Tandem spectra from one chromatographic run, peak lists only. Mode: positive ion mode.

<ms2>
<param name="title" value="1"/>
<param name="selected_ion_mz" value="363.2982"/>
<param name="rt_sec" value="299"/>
<mass_to_charge>361.2316 324.0752 302.0647 297.0842 270.1828 262.1541 249.1445 229.0794 207.0637 184.0455 179.0050 177.1328 163.0406 103.0458</mass_to_charge>
<y>10000 5254 4407 4153 3982 4068 4068 4661 4661 4407 4829 4914 4575 4236</y>
</ms2>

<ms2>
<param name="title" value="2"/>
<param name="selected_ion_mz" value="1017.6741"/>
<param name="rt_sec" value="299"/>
<mass_to_charge>531.2076 530.1974 529.2015 528.1993 512.2264</mass_to_charge>
<y>395 1671 3389 10000 1099</y>
</ms2>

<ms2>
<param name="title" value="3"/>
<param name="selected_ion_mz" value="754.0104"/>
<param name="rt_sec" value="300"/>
<mass_to_charge>653.2791 643.2515 592.7984 558.2255 557.2200 513.2279 512.2200 481.2006 471.1850 395.1677 385.1494 299.1065 281.0951 183.1206</mass_to_charge>
<y>6187 5376 3938 5127 10000 4624 5439 7749 5186 4312 6689 4062 4187 3875</y>
</ms2>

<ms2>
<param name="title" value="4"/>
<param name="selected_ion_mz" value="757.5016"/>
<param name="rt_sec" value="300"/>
<mass_to_charge>567.2350 557.2190 512.2288 481.2029 473.1831 471.1788 453.1723 395.1662 385.1460 367.1382 309.1310 299.1096 281.0955 223.0916</mass_to_charge>
<y>4515 2059 2792 6137 1860 3406 2673 4870 3347 3840 3565 4257 10000 2613</y>
</ms2>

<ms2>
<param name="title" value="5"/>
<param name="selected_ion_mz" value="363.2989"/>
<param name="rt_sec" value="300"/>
<mass_to_charge>361.2339 341.6744 324.0532 315.1528 287.2913 286.3140 279.8986 271.2372 205.9941 177.0886 171.1170 154.0534 149.0242 145.1003</mass_to_charge>
<y>10000 6528 5405 5405 5507 6426 5306 5306 5102 9183 5306 5306 5204 5102</y>
</ms2>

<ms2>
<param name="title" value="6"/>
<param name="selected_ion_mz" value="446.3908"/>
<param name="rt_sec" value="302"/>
<mass_to_charge>444.2636 430.2932 426.3447 417.2755 390.2049 372.7504 371.1193 367.7381 283.0939 240.0940 207.1268 181.0985 177.0905 129.0676</mass_to_charge>
<y>10000 8757 7753 6251 7127 6251 10000 6629 7378 6629 6127 6127 6629 6127</y>
</ms2>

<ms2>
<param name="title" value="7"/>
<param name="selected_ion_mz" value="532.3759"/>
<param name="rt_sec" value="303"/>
<mass_to_charge>530.2394 529.9750 514.2364 421.9057 331.1487 209.0987 191.0683 189.9796 177.0885 158.1331 153.9996 131.0532 129.0442 112.0197</mass_to_charge>
<y>9125 6044 5384 5936 7252 6155 5384 10000 10000 6374 8903 6704 9233 9785</y>
</ms2>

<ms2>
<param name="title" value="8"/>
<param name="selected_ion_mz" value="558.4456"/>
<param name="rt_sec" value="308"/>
<mass_to_charge>555.3174 445.2291 374.1750 373.2059 373.1734 344.1777 341.6682 319.1616 301.1474 287.1664 214.1359 177.0846 172.0807 119.0790</mass_to_charge>
<y>2952 6015 2621 8302 10000 2103 2030 1994 4207 2067 2141 3543 1920 2843</y>
</ms2>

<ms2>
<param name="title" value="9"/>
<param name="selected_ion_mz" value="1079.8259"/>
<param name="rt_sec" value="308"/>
<mass_to_charge>592.2219 562.2224 561.2297 560.3189 560.2252 559.3147 558.3157 546.2563 545.2556 544.2502</mass_to_charge>
<y>302 508 880 729 2462 2457 5488 994 3477 10000</y>
</ms2>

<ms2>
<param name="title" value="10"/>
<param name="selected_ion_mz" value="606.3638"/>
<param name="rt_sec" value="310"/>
<mass_to_charge>604.2866 574.1937 530.2011 529.1944 528.1880 484.1608 425.1905 402.1240 351.1084 340.1192 257.0846 252.0521 216.0321 177.0917</mass_to_charge>
<y>1273 1527 1292 3145 10000 1818 1200 2146 1455 1455 1292 1437 1582 1691</y>
</ms2>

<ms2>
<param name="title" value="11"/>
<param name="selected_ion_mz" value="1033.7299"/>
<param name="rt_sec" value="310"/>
<mass_to_charge>546.2543 545.2542 544.2526 513.2274 512.2247</mass_to_charge>
<y>769 2034 10000 1682 6079</y>
</ms2>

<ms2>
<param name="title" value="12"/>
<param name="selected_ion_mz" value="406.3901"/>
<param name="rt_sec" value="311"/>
<mass_to_charge>378.2607 368.9410 336.2620 331.1576 329.2435 280.1682 254.0687 240.1309 216.1324 177.0937 167.0788 158.1282 140.1135 121.1050</mass_to_charge>
<y>7844 8001 8770 10000 8922 8770 9231 8462 8001 8922 7692 7383 8001 7541</y>
</ms2>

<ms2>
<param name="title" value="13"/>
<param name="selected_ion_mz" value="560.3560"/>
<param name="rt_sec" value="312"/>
<mass_to_charge>558.2648 519.4682 465.1823 414.4181 373.1704 320.1675 293.0094 266.9767 264.1003 250.1028 217.0800 166.1116 164.1068 97.9056</mass_to_charge>
<y>10000 1187 1213 1213 1953 1504 1582 1187 1266 1662 1609 1266 1187 1187</y>
</ms2>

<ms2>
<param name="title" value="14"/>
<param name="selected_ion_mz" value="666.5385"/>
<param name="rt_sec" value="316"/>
<mass_to_charge>638.3761 567.3191 546.3260 496.1961 481.2039 469.2525 452.2268 425.1419 407.2514 220.1326 218.8179 205.1098 177.0906 155.1072</mass_to_charge>
<y>6529 8003 8212 4950 6315 4841 5264 4841 4841 10000 5159 6843 7898 5687</y>
</ms2>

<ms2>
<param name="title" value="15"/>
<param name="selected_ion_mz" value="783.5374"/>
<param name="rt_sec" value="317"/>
<mass_to_charge>404.1754 403.1735 331.1523 178.0934 177.0898</mass_to_charge>
<y>2766 10000 707 463 1544</y>
</ms2>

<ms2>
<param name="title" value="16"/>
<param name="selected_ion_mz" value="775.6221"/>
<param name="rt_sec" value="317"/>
<mass_to_charge>711.3932 447.2849 446.2863 403.1703 396.2890 395.2775 395.1027 372.2054 331.1476 307.1874 270.0784 267.1570 255.1741 177.0912</mass_to_charge>
<y>1554 1126 2078 10000 1204 4019 1262 1049 1029 1611 1417 2330 1049 2019</y>
</ms2>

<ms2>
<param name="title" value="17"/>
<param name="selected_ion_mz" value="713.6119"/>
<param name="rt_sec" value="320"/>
<mass_to_charge>650.7358 586.2852 514.8438 510.7610 447.2849 446.2868 407.0944 403.1826 400.1300 383.2289 372.1091 333.4057 318.2383 177.0969</mass_to_charge>
<y>2295 2335 2091 2418 2705 10000 2335 3934 2091 2050 2418 2008 2254 2746</y>
</ms2>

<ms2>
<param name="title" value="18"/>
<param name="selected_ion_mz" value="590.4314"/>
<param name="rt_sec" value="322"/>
<mass_to_charge>566.1078 529.9838 494.7642 396.1864 331.1530 283.1337 282.1266 252.1215 238.1042 217.0859 180.1007 177.0873 147.9958 130.1685</mass_to_charge>
<y>4472 3946 4121 4912 10000 4121 8070 4472 6842 6930 3858 5437 5000 4386</y>
</ms2>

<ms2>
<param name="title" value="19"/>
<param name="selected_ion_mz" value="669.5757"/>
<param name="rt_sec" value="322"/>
<mass_to_charge>667.3826 666.4576 666.3818 526.2117 452.2809 448.2524 446.2886 435.2559 425.3027 396.1944 353.2804 318.8727 226.9576 207.0921</mass_to_charge>
<y>7061 3135 10000 2063 1984 2182 2697 2500 2182 2182 1984 2182 1944 1944</y>
</ms2>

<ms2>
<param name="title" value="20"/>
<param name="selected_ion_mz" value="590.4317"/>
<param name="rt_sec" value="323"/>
<mass_to_charge>588.3821 588.2820 573.3136 526.2425 485.2583 475.2932 474.3064 392.7401 331.1510 330.1070 282.1309 238.1026 196.1772 177.0910</mass_to_charge>
<y>2491 2421 2111 2180 2180 2180 2700 2456 10000 2006 2006 3459 2006 4636</y>
</ms2>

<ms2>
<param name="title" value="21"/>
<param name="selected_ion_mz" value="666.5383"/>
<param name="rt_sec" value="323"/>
<mass_to_charge>664.4633 648.0779 546.3265 497.6547 493.2253 479.2102 400.2397 310.1244 293.1765 291.1865 226.9457 195.1055 184.0130 140.1132</mass_to_charge>
<y>10000 4463 5444 4463 4553 4909 5802 4909 5535 6872 5267 4819 4374 5267</y>
</ms2>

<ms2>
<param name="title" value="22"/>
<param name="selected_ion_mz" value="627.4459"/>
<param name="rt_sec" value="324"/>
<mass_to_charge>625.3929 624.3806 624.3017 558.2999 542.8622 492.8762 488.8816 377.7190 369.1740 354.0830 313.1346 290.2127 248.0619 111.0789</mass_to_charge>
<y>10000 880 866 950 810 782 712 726 754 698 1201 684 684 740</y>
</ms2>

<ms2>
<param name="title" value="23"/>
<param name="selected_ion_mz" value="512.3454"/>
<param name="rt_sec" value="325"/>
<mass_to_charge>510.0096 509.2064 399.1589 341.1163 321.1867 317.1338 280.0881 218.0805 217.0798 206.1224 186.1055 177.0931 176.0801 174.0519</mass_to_charge>
<y>3069 3013 2899 3013 3239 10000 2899 3069 5798 3353 3468 5000 3638 4035</y>
</ms2>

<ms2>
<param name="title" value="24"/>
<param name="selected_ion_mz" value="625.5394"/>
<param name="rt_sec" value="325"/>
<mass_to_charge>623.3723 580.1187 558.3207 558.1531 530.2320 492.8893 447.3387 426.3441 391.1917 376.1772 309.1313 223.0930 177.0929 100.1114</mass_to_charge>
<y>10000 2202 2466 2907 2247 2290 2290 2290 3172 2334 2202 2466 2158 2422</y>
</ms2>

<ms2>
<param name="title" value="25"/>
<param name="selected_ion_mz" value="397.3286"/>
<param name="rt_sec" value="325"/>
<mass_to_charge>395.7335 380.2273 380.1865 373.1381 364.1364 341.1898 336.3660 328.6658 319.2280 181.1063 177.0860 159.1231 154.1220 140.1060</mass_to_charge>
<y>3461 4090 3461 3713 3523 4090 3335 3461 4216 3461 5098 4595 10000 7174</y>
</ms2>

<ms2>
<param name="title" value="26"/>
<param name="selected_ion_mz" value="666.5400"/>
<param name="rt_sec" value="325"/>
<mass_to_charge>544.2817 447.2534 445.0855 409.1241 401.2426 400.2439 310.1873 293.1934 292.1937 263.1292 201.1247 185.1376 168.1414 154.0952</mass_to_charge>
<y>4015 4622 4166 4015 4393 10000 4015 3940 3789 4317 3864 3789 3864 3864</y>
</ms2>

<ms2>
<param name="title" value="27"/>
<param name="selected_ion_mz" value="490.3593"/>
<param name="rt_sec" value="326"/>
<mass_to_charge>488.3120 487.3060 475.2631 422.2974 365.1644 299.1725 232.1461 220.9328 178.0915 177.0889 148.1106 147.0818 128.0648 82.9856</mass_to_charge>
<y>2798 2976 862 845 1089 845 927 845 3950 10000 862 862 959 943</y>
</ms2>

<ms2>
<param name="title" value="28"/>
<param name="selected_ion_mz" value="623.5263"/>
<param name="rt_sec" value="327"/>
<mass_to_charge>621.4490 621.3793 620.4288 596.3828 510.2976 509.3141 482.2890 415.2159 398.2072 397.2127 301.1239 255.1125 215.0887 132.0825</mass_to_charge>
<y>3233 3797 4719 3130 10000 3540 3284 3130 3181 9848 3591 4002 3335 3079</y>
</ms2>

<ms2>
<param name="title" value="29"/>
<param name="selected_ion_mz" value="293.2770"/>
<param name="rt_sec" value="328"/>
<mass_to_charge>291.1929 277.1115 263.0854 258.1924 257.1798 245.0803 229.1902 227.0022 221.1163 203.0792 168.1385 160.1362 141.0747 139.1149</mass_to_charge>
<y>10000 5680 6301 5927 5311 5437 5189 6175 6175 5189 5437 7412 5437 5680</y>
</ms2>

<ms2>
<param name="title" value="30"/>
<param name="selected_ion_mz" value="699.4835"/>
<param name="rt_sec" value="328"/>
<mass_to_charge>423.1983 409.1812 400.2479 399.1731 395.1662 389.2255 381.1519 323.1445 319.2277 309.1288 295.1140 237.1059 213.0721 209.0771</mass_to_charge>
<y>5000 4415 9220 5451 4415 4415 6297 9934 4739 7528 10000 4544 5000 4478</y>
</ms2>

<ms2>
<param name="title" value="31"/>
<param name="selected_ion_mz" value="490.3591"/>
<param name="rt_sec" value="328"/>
<mass_to_charge>488.3132 487.3063 421.2032 370.2102 364.2215 331.1996 252.2475 191.0432 187.1464 179.0938 178.0913 177.0902 163.0732 160.0858</mass_to_charge>
<y>1919 1935 867 867 1130 1207 867 867 929 944 1161 10000 1254 867</y>
</ms2>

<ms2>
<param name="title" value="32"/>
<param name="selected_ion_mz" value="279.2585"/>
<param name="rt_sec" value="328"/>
<mass_to_charge>277.1762 256.0469 251.1173 238.0333 217.1307 204.0787 177.0903 166.0139 161.1328 154.0208 147.1164 137.1328 135.1146 123.1166</mass_to_charge>
<y>7389 6305 5496 9101 6761 5046 10000 7210 5406 4686 4957 7389 5317 7481</y>
</ms2>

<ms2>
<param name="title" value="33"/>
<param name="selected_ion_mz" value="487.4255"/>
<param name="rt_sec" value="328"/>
<mass_to_charge>451.9628 413.2434 356.1899 233.0354 195.1413 177.0893 163.0732 159.0869 157.1010 148.1121 146.0772 112.0793 105.0674 89.9533</mass_to_charge>
<y>900 968 883 866 815 10000 1069 934 917 1392 968 1019 2683 832</y>
</ms2>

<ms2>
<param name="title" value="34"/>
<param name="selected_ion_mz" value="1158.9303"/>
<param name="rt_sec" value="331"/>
<mass_to_charge>625.3835 624.3808 623.3778 620.2365 560.2744 559.2690 558.2660</mass_to_charge>
<y>872 3472 10000 359 304 1652 4976</y>
</ms2>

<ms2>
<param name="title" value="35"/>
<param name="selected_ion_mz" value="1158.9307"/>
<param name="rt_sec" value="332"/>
<mass_to_charge>626.2512 625.3896 624.3815 623.3792 621.2298 620.2403 619.3732 560.2692 559.2712 558.2686</mass_to_charge>
<y>678 1078 4651 10000 367 772 377 796 2457 5991</y>
</ms2>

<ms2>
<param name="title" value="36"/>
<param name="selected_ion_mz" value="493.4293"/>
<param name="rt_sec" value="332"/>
<mass_to_charge>490.2372 388.9001 382.1988 381.1957 369.1737 350.2213 259.1187 243.1187 215.1035 214.1269 177.0902 172.0639 157.1037 155.0674</mass_to_charge>
<y>3000 2762 2905 2954 2905 2762 4048 3858 2905 2428 10000 2905 2810 2572</y>
</ms2>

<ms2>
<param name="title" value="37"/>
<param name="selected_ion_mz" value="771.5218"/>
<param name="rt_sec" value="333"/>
<mass_to_charge>496.2249 495.2192 485.1997 409.1812 395.1680 367.1379 323.1450 309.1282 299.1070 295.1135 282.1079 281.1001 213.0742 195.0588</mass_to_charge>
<y>4235 10000 5607 3923 3138 3138 4000 5842 4825 5097 3530 3883 4628 6195</y>
</ms2>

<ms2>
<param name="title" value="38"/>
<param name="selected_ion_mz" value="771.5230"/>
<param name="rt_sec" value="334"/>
<mass_to_charge>667.2877 582.2667 581.2512 557.2183 495.2146 485.2025 481.2083 471.1810 395.1701 385.1455 381.1501 367.1312 281.0983 223.0923</mass_to_charge>
<y>5275 5275 4120 5376 7639 4071 5631 6030 9045 8038 8339 9346 10000 4222</y>
</ms2>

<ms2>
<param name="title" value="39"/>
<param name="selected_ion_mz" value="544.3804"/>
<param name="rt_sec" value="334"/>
<mass_to_charge>542.2148 415.1548 393.2825 392.2781 371.6511 317.1354 219.0879 217.0820 206.0755 189.1362 179.0843 178.0923 177.0910 91.0589</mass_to_charge>
<y>10000 790 1086 917 776 1425 818 1241 988 790 861 1143 1890 889</y>
</ms2>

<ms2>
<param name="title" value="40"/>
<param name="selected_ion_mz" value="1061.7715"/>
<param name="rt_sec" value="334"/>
<mass_to_charge>560.2712 559.2697 558.2664 542.2118 528.2476 527.2462 526.2404 331.1493</mass_to_charge>
<y>901 3030 9487 432 631 2000 10000 386</y>
</ms2>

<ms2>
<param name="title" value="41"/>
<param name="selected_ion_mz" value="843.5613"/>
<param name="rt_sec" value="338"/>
<mass_to_charge>739.3120 653.2784 643.2524 568.2456 567.2393 557.2261 481.2058 471.1815 453.1725 395.1704 367.1353 309.1295 299.1069 281.0982</mass_to_charge>
<y>7532 6454 5582 4508 7763 4623 5611 4944 5611 5988 10000 7125 4478 8896</y>
</ms2>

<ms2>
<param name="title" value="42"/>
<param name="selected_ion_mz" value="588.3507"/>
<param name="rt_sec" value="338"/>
<mass_to_charge>542.2009 403.1211 402.1263 384.1122 366.1335 340.1249 270.0666 269.0677 257.0832 251.0535 216.0341 190.0173 189.0535 177.0896</mass_to_charge>
<y>10000 1973 2268 1928 1904 2426 1859 1814 2155 2019 1973 3879 2609 6737</y>
</ms2>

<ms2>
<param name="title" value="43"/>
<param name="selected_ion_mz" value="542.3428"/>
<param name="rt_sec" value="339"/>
<mass_to_charge>540.3088 539.3163 502.7404 443.5449 393.2889 354.6776 339.1373 245.1206 207.0744 190.0184 177.0897 172.1148 128.1193 98.0592</mass_to_charge>
<y>9470 9470 8004 7868 7733 7468 6402 6270 7604 7067 10000 7067 7067 6935</y>
</ms2>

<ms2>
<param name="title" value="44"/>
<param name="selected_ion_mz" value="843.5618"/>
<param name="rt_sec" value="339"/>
<mass_to_charge>739.3156 653.2729 567.2426 557.2207 526.2397 481.2036 471.1833 396.1649 395.1633 367.1339 309.1301 299.1073 281.0970 195.0618</mass_to_charge>
<y>4045 5439 4226 3597 4159 10000 4450 2676 5574 3710 4272 4383 5236 2854</y>
</ms2>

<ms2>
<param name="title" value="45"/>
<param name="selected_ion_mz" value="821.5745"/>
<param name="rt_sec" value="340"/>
<mass_to_charge>528.2432 527.2460 526.2401 460.2498 432.1992 431.1931 396.1023 391.1969 373.1794 343.1952 315.2243 259.1206 241.1056 159.0976</mass_to_charge>
<y>3127 3955 10000 897 931 1635 967 1793 914 967 1318 861 1951 861</y>
</ms2>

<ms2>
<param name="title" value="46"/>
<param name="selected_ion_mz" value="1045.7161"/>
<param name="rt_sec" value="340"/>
<mass_to_charge>558.2552 551.6920 546.2433 545.2536 544.3269 544.2486 543.2205 542.3271 542.2145 527.2439 526.2432</mass_to_charge>
<y>420 302 379 916 404 2493 2917 322 10000 1228 3464</y>
</ms2>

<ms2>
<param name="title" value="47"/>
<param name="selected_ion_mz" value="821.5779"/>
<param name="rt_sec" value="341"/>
<mass_to_charge>528.2429 527.2429 526.2408 521.2056 517.2275 477.2280 391.1947 331.1563 316.2318 239.1074 226.1334 215.1032 173.0770 155.0758</mass_to_charge>
<y>1685 1141 10000 554 782 859 1054 663 891 576 511 500 609 1163</y>
</ms2>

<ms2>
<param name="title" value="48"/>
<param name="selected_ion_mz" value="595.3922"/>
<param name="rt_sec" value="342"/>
<mass_to_charge>593.1121 592.4563 592.2362 528.2444 527.2442 526.3024 526.2399 509.1779 421.2024 394.6546 291.1623 177.0914 154.1271 149.0248</mass_to_charge>
<y>1225 1184 2532 1695 1695 1225 10000 1449 1307 1266 1184 1858 1143 1613</y>
</ms2>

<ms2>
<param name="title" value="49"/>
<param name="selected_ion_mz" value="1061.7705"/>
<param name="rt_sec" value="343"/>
<mass_to_charge>560.2726 559.2698 558.2676 528.2474 527.2432 526.2410 331.1516</mass_to_charge>
<y>558 2847 9233 584 2333 10000 322</y>
</ms2>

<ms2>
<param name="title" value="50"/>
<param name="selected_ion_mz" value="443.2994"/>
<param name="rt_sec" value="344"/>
<mass_to_charge>417.6520 385.8990 369.2264 363.2549 359.2042 316.1273 304.0417 270.0542 231.1040 231.0707 227.1009 177.0897 164.0503 134.0865</mass_to_charge>
<y>3940 3712 3635 4242 3863 3940 4014 3635 3635 4470 3863 10000 4014 3789</y>
</ms2>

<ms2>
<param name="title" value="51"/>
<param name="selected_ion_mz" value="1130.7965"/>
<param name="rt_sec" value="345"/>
<mass_to_charge>560.2717 559.2701 558.2677</mass_to_charge>
<y>1037 3823 10000</y>
</ms2>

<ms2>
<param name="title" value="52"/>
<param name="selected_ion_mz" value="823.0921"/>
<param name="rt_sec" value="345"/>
<mass_to_charge>557.2571 556.7606 556.2611 555.7612 555.2597 542.2028 288.1197 177.0898</mass_to_charge>
<y>487 714 1996 5996 10000 378 455 486</y>
</ms2>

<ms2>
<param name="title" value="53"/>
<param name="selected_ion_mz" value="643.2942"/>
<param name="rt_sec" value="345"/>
<mass_to_charge>603.2206 600.2526 559.2582 542.2064 362.1487 356.1449 347.2146 249.1408 234.1120 232.0370 197.1060 179.1110 137.0944 110.0200</mass_to_charge>
<y>6235 6451 5805 10000 6020 4945 5055 5270 5055 6020 5160 4840 5375 4840</y>
</ms2>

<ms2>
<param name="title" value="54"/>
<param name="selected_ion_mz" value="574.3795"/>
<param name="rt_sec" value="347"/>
<mass_to_charge>556.2621 555.2595 470.1909 469.1875 383.1123 322.1713 321.1674 297.0357 253.1085 236.0989 235.0956 217.0844 177.0891 149.0213</mass_to_charge>
<y>1936 10000 1138 5451 3207 3207 4034 1138 1699 1300 5642 3058 2733 4240</y>
</ms2>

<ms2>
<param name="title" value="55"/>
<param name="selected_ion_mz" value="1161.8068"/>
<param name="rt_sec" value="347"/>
<mass_to_charge>628.2627 627.2576 626.2562 621.2427 620.2356 560.2722 559.2711 558.2683 555.2543</mass_to_charge>
<y>322 1193 3384 421 389 992 2827 10000 302</y>
</ms2>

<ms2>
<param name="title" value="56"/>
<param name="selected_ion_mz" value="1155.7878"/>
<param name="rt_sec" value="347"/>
<mass_to_charge>627.2511 626.2544 622.2556 621.2413 620.2390 559.2722 558.2680 543.2092 542.2065 528.1896 516.1885 498.1818 402.1193 384.1136</mass_to_charge>
<y>811 2747 1159 4043 7197 1760 10000 2211 8643 1343 725 1200 901 786</y>
</ms2>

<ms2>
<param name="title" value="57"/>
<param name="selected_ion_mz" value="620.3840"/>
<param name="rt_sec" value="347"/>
<mass_to_charge>588.2106 577.1351 544.2108 543.2083 542.2064 528.1885 402.1210 384.1093 365.1279 347.1165 234.0418 208.0225 193.0482 149.0226</mass_to_charge>
<y>1869 1108 1396 4075 10000 1580 973 1869 1060 983 1368 1050 3247 1570</y>
</ms2>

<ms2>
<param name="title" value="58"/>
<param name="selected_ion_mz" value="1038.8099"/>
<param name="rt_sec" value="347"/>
<mass_to_charge>560.2749 559.2708 558.2684 504.2924 503.2877 330.2039</mass_to_charge>
<y>880 3828 10000 1133 3779 645</y>
</ms2>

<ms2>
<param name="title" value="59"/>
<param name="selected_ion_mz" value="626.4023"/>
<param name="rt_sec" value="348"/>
<mass_to_charge>623.3740 560.2730 559.2697 558.2668 458.2132 364.1731 331.1486 317.1346 250.0988 217.0844 177.0901</mass_to_charge>
<y>371 1218 4272 10000 506 349 1366 580 397 847 799</y>
</ms2>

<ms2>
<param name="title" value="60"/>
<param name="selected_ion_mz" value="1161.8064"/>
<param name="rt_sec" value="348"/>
<mass_to_charge>627.2618 626.2552 623.3705 560.2802 559.2708 558.2678 177.0902</mass_to_charge>
<y>884 2272 518 623 2529 10000 304</y>
</ms2>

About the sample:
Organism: Cyanobacteria
Mass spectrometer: maXis
Preparation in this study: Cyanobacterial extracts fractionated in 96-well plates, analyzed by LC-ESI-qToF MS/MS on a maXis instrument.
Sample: method: LC-ESI-qToF MS/MS, maXis
Title: Cyanobacteria
Repository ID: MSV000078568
